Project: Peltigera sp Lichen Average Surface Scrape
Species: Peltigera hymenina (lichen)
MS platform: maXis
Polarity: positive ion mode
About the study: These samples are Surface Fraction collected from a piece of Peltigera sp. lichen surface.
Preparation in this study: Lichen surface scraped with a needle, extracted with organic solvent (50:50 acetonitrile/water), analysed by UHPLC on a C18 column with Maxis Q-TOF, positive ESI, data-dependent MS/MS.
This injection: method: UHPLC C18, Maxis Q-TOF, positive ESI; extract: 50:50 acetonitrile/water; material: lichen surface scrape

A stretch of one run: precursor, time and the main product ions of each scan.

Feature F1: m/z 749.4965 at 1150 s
mz 175.032 intensity 11, mz 218.119 intensity 6, mz 226.978 intensity 6, mz 261.138 intensity 6, mz 265.958 intensity 7, mz 293.898 intensity 7, mz 301.204 intensity 6, mz 305.075 intensity 7, mz 313.210 intensity 6, mz 344.136 intensity 6, mz 345.070 intensity 7, mz 473.833 intensity 8, mz 613.368 intensity 6, mz 684.995 intensity 6, mz 711.351 intensity 6, mz 741.724 intensity 6, mz 745.727 intensity 7, mz 749.505 intensity 100

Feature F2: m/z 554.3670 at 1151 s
mz 213.124 intensity 7, mz 244.124 intensity 5, mz 274.260 intensity 5, mz 281.930 intensity 5, mz 284.909 intensity 5, mz 335.801 intensity 6, mz 455.802 intensity 6, mz 470.796 intensity 6, mz 483.381 intensity 6, mz 509.236 intensity 5, mz 510.404 intensity 15, mz 528.426 intensity 7, mz 548.437 intensity 5, mz 551.418 intensity 5, mz 551.464 intensity 6, mz 551.875 intensity 8, mz 552.403 intensity 6, mz 554.370 intensity 100

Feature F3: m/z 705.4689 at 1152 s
mz 80.915 intensity 6, mz 158.962 intensity 13, mz 216.925 intensity 5, mz 225.138 intensity 7, mz 226.951 intensity 18, mz 272.200 intensity 7, mz 299.203 intensity 5, mz 362.923 intensity 5, mz 387.791 intensity 6, mz 430.914 intensity 29, mz 431.337 intensity 6, mz 437.184 intensity 8, mz 507.478 intensity 5, mz 643.581 intensity 5, mz 668.617 intensity 6, mz 677.244 intensity 6, mz 703.509 intensity 6, mz 705.472 intensity 100

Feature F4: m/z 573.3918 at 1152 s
mz 158.963 intensity 67, mz 173.074 intensity 58, mz 226.951 intensity 56, mz 298.130 intensity 56, mz 327.224 intensity 56, mz 362.931 intensity 55, mz 385.084 intensity 68, mz 424.458 intensity 64, mz 473.369 intensity 58, mz 497.316 intensity 58, mz 503.442 intensity 56, mz 508.149 intensity 62, mz 547.123 intensity 63, mz 568.971 intensity 55, mz 570.315 intensity 73, mz 571.438 intensity 65, mz 571.468 intensity 88, mz 571.514 intensity 100

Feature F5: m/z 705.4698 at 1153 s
mz 158.962 intensity 6, mz 173.077 intensity 5, mz 226.949 intensity 21, mz 351.227 intensity 5, mz 362.930 intensity 16, mz 367.232 intensity 5, mz 392.308 intensity 5, mz 399.295 intensity 5, mz 430.914 intensity 21, mz 498.904 intensity 6, mz 574.515 intensity 5, mz 664.953 intensity 5, mz 701.430 intensity 6, mz 701.918 intensity 5, mz 703.522 intensity 5, mz 703.637 intensity 5, mz 703.706 intensity 5, mz 705.474 intensity 100

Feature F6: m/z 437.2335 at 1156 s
mz 125.105 intensity 8, mz 175.148 intensity 8, mz 233.900 intensity 8, mz 300.176 intensity 9, mz 316.325 intensity 8, mz 327.227 intensity 9, mz 339.346 intensity 19, mz 357.150 intensity 8, mz 368.183 intensity 8, mz 371.158 intensity 13, mz 372.945 intensity 8, mz 395.013 intensity 8, mz 401.370 intensity 8, mz 422.374 intensity 9, mz 435.141 intensity 8, mz 435.222 intensity 8, mz 435.343 intensity 13, mz 437.236 intensity 100

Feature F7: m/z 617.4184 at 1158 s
mz 129.992 intensity 12, mz 204.167 intensity 9, mz 343.232 intensity 9, mz 345.248 intensity 8, mz 349.183 intensity 8, mz 355.028 intensity 9, mz 373.361 intensity 9, mz 381.096 intensity 9, mz 437.902 intensity 8, mz 548.839 intensity 8, mz 571.422 intensity 9, mz 599.547 intensity 13, mz 615.113 intensity 10, mz 615.347 intensity 14, mz 615.443 intensity 16, mz 615.517 intensity 13, mz 615.568 intensity 13, mz 617.424 intensity 100

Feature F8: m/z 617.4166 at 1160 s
mz 129.984 intensity 10, mz 132.997 intensity 5, mz 151.155 intensity 5, mz 173.074 intensity 5, mz 197.972 intensity 5, mz 217.106 intensity 10, mz 337.230 intensity 5, mz 438.494 intensity 5, mz 447.896 intensity 6, mz 479.350 intensity 5, mz 548.321 intensity 5, mz 551.317 intensity 6, mz 571.408 intensity 8, mz 575.967 intensity 5, mz 613.866 intensity 5, mz 614.784 intensity 6, mz 615.492 intensity 6, mz 617.422 intensity 100

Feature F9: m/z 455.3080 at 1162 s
mz 147.024 intensity 9, mz 164.122 intensity 10, mz 174.090 intensity 9, mz 315.150 intensity 9, mz 383.657 intensity 10, mz 385.139 intensity 10, mz 385.232 intensity 15, mz 387.259 intensity 9, mz 424.287 intensity 9, mz 426.952 intensity 8, mz 439.357 intensity 9, mz 452.308 intensity 8, mz 453.227 intensity 11, mz 453.285 intensity 8, mz 453.301 intensity 11, mz 453.411 intensity 10, mz 453.799 intensity 9, mz 455.310 intensity 100

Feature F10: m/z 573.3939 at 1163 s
mz 172.103 intensity 4, mz 226.949 intensity 5, mz 230.038 intensity 6, mz 263.123 intensity 5, mz 264.928 intensity 4, mz 316.117 intensity 4, mz 372.174 intensity 5, mz 410.132 intensity 5, mz 422.326 intensity 5, mz 460.870 intensity 5, mz 485.353 intensity 5, mz 485.406 intensity 5, mz 518.447 intensity 5, mz 527.390 intensity 5, mz 539.376 intensity 5, mz 557.471 intensity 5, mz 562.638 intensity 5, mz 573.399 intensity 100

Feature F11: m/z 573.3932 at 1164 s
mz 121.033 intensity 64, mz 158.964 intensity 55, mz 173.082 intensity 87, mz 216.927 intensity 65, mz 249.175 intensity 45, mz 261.135 intensity 57, mz 273.105 intensity 45, mz 280.262 intensity 46, mz 349.816 intensity 46, mz 371.168 intensity 49, mz 403.732 intensity 50, mz 437.174 intensity 53, mz 467.899 intensity 58, mz 496.567 intensity 52, mz 507.380 intensity 49, mz 540.372 intensity 100, mz 570.373 intensity 46, mz 571.460 intensity 46

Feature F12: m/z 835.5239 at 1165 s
mz 160.970 intensity 7, mz 171.143 intensity 7, mz 173.077 intensity 100, mz 173.105 intensity 8, mz 174.090 intensity 10, mz 175.124 intensity 8, mz 226.952 intensity 30, mz 227.953 intensity 9, mz 362.924 intensity 14, mz 386.973 intensity 6, mz 430.900 intensity 9, mz 469.355 intensity 8, mz 566.888 intensity 8, mz 702.856 intensity 10, mz 764.524 intensity 8, mz 777.696 intensity 7, mz 832.796 intensity 7, mz 833.784 intensity 9

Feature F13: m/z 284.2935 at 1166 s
mz 97.103 intensity 5, mz 164.004 intensity 6, mz 177.110 intensity 6, mz 217.109 intensity 5, mz 278.774 intensity 6, mz 282.147 intensity 8, mz 284.294 intensity 100

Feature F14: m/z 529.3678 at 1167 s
mz 130.057 intensity 4, mz 226.949 intensity 5, mz 239.125 intensity 6, mz 243.260 intensity 5, mz 339.283 intensity 5, mz 367.026 intensity 5, mz 393.225 intensity 7, mz 413.269 intensity 5, mz 479.455 intensity 6, mz 487.343 intensity 5, mz 508.412 intensity 4, mz 512.215 intensity 5, mz 512.420 intensity 6, mz 521.612 intensity 5, mz 526.427 intensity 5, mz 527.333 intensity 5, mz 527.394 intensity 6, mz 529.369 intensity 100

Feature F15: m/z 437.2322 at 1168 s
mz 95.090 intensity 7, mz 146.060 intensity 9, mz 209.156 intensity 8, mz 216.092 intensity 11, mz 231.099 intensity 7, mz 251.824 intensity 7, mz 272.845 intensity 8, mz 289.212 intensity 7, mz 293.104 intensity 7, mz 359.198 intensity 7, mz 362.939 intensity 7, mz 371.162 intensity 11, mz 382.725 intensity 7, mz 419.358 intensity 7, mz 429.195 intensity 6, mz 434.917 intensity 6, mz 435.339 intensity 9, mz 437.235 intensity 100

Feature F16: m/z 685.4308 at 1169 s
mz 129.990 intensity 4, mz 163.905 intensity 3, mz 244.174 intensity 3, mz 265.963 intensity 4, mz 293.087 intensity 2, mz 320.680 intensity 2, mz 409.342 intensity 3, mz 498.898 intensity 2, mz 519.508 intensity 2, mz 545.055 intensity 2, mz 559.423 intensity 3, mz 586.881 intensity 2, mz 615.487 intensity 5, mz 617.480 intensity 3, mz 642.983 intensity 3, mz 683.400 intensity 3, mz 683.572 intensity 5, mz 685.437 intensity 100

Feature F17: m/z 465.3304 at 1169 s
mz 150.037 intensity 8, mz 158.969 intensity 10, mz 179.001 intensity 8, mz 179.177 intensity 8, mz 190.981 intensity 8, mz 214.102 intensity 9, mz 226.955 intensity 26, mz 316.124 intensity 7, mz 354.177 intensity 8, mz 364.237 intensity 8, mz 397.323 intensity 8, mz 399.186 intensity 8, mz 405.312 intensity 19, mz 409.374 intensity 9, mz 415.174 intensity 8, mz 431.305 intensity 9, mz 462.345 intensity 8, mz 465.334 intensity 100

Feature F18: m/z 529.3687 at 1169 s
mz 90.100 intensity 10, mz 134.067 intensity 8, mz 154.089 intensity 9, mz 178.985 intensity 10, mz 222.028 intensity 10, mz 226.951 intensity 16, mz 328.118 intensity 10, mz 395.880 intensity 9, mz 436.363 intensity 9, mz 445.280 intensity 8, mz 446.037 intensity 10, mz 465.331 intensity 9, mz 471.376 intensity 8, mz 473.400 intensity 10, mz 487.347 intensity 26, mz 521.383 intensity 11, mz 527.405 intensity 12, mz 529.371 intensity 100

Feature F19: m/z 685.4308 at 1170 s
mz 195.001 intensity 3, mz 240.108 intensity 2, mz 255.974 intensity 2, mz 317.197 intensity 2, mz 373.319 intensity 2, mz 395.231 intensity 2, mz 439.214 intensity 2, mz 505.317 intensity 2, mz 521.442 intensity 2, mz 595.990 intensity 2, mz 615.490 intensity 3, mz 678.350 intensity 3, mz 681.583 intensity 2, mz 682.020 intensity 2, mz 683.401 intensity 3, mz 683.457 intensity 3, mz 683.631 intensity 3, mz 685.436 intensity 100

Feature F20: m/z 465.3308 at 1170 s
mz 146.928 intensity 7, mz 148.119 intensity 6, mz 158.977 intensity 7, mz 191.174 intensity 7, mz 203.178 intensity 6, mz 226.958 intensity 10, mz 293.070 intensity 6, mz 305.169 intensity 6, mz 355.201 intensity 7, mz 381.201 intensity 7, mz 394.211 intensity 9, mz 399.195 intensity 6, mz 423.328 intensity 7, mz 453.868 intensity 8, mz 461.751 intensity 7, mz 462.378 intensity 9, mz 463.377 intensity 6, mz 465.334 intensity 100

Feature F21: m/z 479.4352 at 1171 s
mz 184.899 intensity 9, mz 225.151 intensity 11, mz 273.194 intensity 9, mz 298.919 intensity 8, mz 321.321 intensity 19, mz 370.371 intensity 9, mz 397.942 intensity 8, mz 423.382 intensity 15, mz 423.430 intensity 8, mz 429.736 intensity 9, mz 441.295 intensity 27, mz 454.343 intensity 8, mz 461.430 intensity 36, mz 462.428 intensity 20, mz 462.495 intensity 10, mz 476.797 intensity 9, mz 477.417 intensity 9, mz 479.437 intensity 100

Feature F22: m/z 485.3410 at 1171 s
mz 120.079 intensity 11, mz 125.132 intensity 9, mz 129.987 intensity 8, mz 191.201 intensity 8, mz 323.320 intensity 8, mz 342.293 intensity 9, mz 353.122 intensity 9, mz 381.271 intensity 8, mz 406.829 intensity 8, mz 441.301 intensity 25, mz 442.301 intensity 44, mz 443.313 intensity 9, mz 467.344 intensity 18, mz 477.676 intensity 8, mz 482.264 intensity 8, mz 483.304 intensity 17, mz 483.741 intensity 9, mz 485.345 intensity 100

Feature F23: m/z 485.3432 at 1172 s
mz 139.018 intensity 7, mz 139.960 intensity 7, mz 217.106 intensity 12, mz 218.110 intensity 6, mz 265.959 intensity 12, mz 285.746 intensity 6, mz 294.937 intensity 7, mz 352.901 intensity 8, mz 416.318 intensity 6, mz 430.830 intensity 6, mz 440.338 intensity 8, mz 441.292 intensity 11, mz 442.303 intensity 7, mz 444.260 intensity 6, mz 481.816 intensity 8, mz 482.300 intensity 13, mz 483.802 intensity 6, mz 485.344 intensity 100

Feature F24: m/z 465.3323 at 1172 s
mz 92.125 intensity 8, mz 162.101 intensity 8, mz 163.108 intensity 7, mz 173.949 intensity 10, mz 175.116 intensity 10, mz 226.942 intensity 8, mz 227.185 intensity 7, mz 259.048 intensity 9, mz 265.949 intensity 7, mz 383.325 intensity 7, mz 398.252 intensity 10, mz 399.273 intensity 8, mz 419.027 intensity 7, mz 447.424 intensity 7, mz 462.276 intensity 7, mz 463.257 intensity 8, mz 463.370 intensity 11, mz 465.336 intensity 100

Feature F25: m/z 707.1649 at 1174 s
mz 144.881 intensity 7, mz 158.968 intensity 8, mz 226.951 intensity 20, mz 362.918 intensity 7, mz 363.247 intensity 27, mz 365.255 intensity 9, mz 637.556 intensity 7, mz 639.507 intensity 7, mz 670.403 intensity 8, mz 672.444 intensity 7, mz 673.962 intensity 8, mz 687.655 intensity 7, mz 690.850 intensity 7, mz 702.755 intensity 7, mz 703.975 intensity 7, mz 705.189 intensity 11, mz 705.472 intensity 19, mz 707.166 intensity 100

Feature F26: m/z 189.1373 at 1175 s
mz 117.961 intensity 7, mz 121.094 intensity 6, mz 131.080 intensity 7, mz 135.965 intensity 7, mz 145.082 intensity 7, mz 145.882 intensity 9, mz 146.922 intensity 8, mz 154.063 intensity 8, mz 157.087 intensity 5, mz 159.093 intensity 6, mz 161.104 intensity 8, mz 170.093 intensity 8, mz 173.108 intensity 11, mz 174.114 intensity 28, mz 189.137 intensity 100

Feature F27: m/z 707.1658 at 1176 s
mz 158.966 intensity 7, mz 226.948 intensity 15, mz 239.241 intensity 5, mz 247.797 intensity 6, mz 351.745 intensity 6, mz 362.929 intensity 10, mz 363.248 intensity 5, mz 364.244 intensity 7, mz 371.147 intensity 5, mz 375.134 intensity 5, mz 469.268 intensity 5, mz 639.502 intensity 5, mz 672.933 intensity 5, mz 702.022 intensity 5, mz 705.133 intensity 8, mz 705.190 intensity 29, mz 705.478 intensity 11, mz 707.172 intensity 100

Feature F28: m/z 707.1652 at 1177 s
mz 217.111 intensity 4, mz 226.955 intensity 9, mz 227.954 intensity 5, mz 247.156 intensity 4, mz 304.956 intensity 4, mz 367.094 intensity 4, mz 371.156 intensity 4, mz 430.919 intensity 6, mz 431.925 intensity 4, mz 451.246 intensity 4, mz 529.136 intensity 5, mz 639.487 intensity 5, mz 661.981 intensity 4, mz 673.463 intensity 4, mz 692.829 intensity 4, mz 705.188 intensity 9, mz 705.469 intensity 5, mz 707.167 intensity 100

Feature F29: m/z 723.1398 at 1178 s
mz 226.952 intensity 17, mz 294.929 intensity 5, mz 333.224 intensity 6, mz 442.294 intensity 5, mz 453.892 intensity 6, mz 466.960 intensity 5, mz 471.301 intensity 5, mz 495.254 intensity 8, mz 659.482 intensity 5, mz 679.006 intensity 5, mz 685.433 intensity 100, mz 686.436 intensity 31, mz 687.440 intensity 9, mz 720.969 intensity 5, mz 721.169 intensity 15, mz 721.443 intensity 10, mz 721.482 intensity 7, mz 723.139 intensity 27

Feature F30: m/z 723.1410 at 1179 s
mz 135.001 intensity 5, mz 158.963 intensity 5, mz 200.097 intensity 5, mz 226.952 intensity 11, mz 265.956 intensity 7, mz 294.943 intensity 9, mz 362.925 intensity 9, mz 447.919 intensity 6, mz 566.931 intensity 5, mz 652.463 intensity 5, mz 663.453 intensity 7, mz 678.260 intensity 6, mz 685.435 intensity 100, mz 686.440 intensity 54, mz 687.448 intensity 6, mz 721.162 intensity 7, mz 721.477 intensity 10, mz 723.140 intensity 33
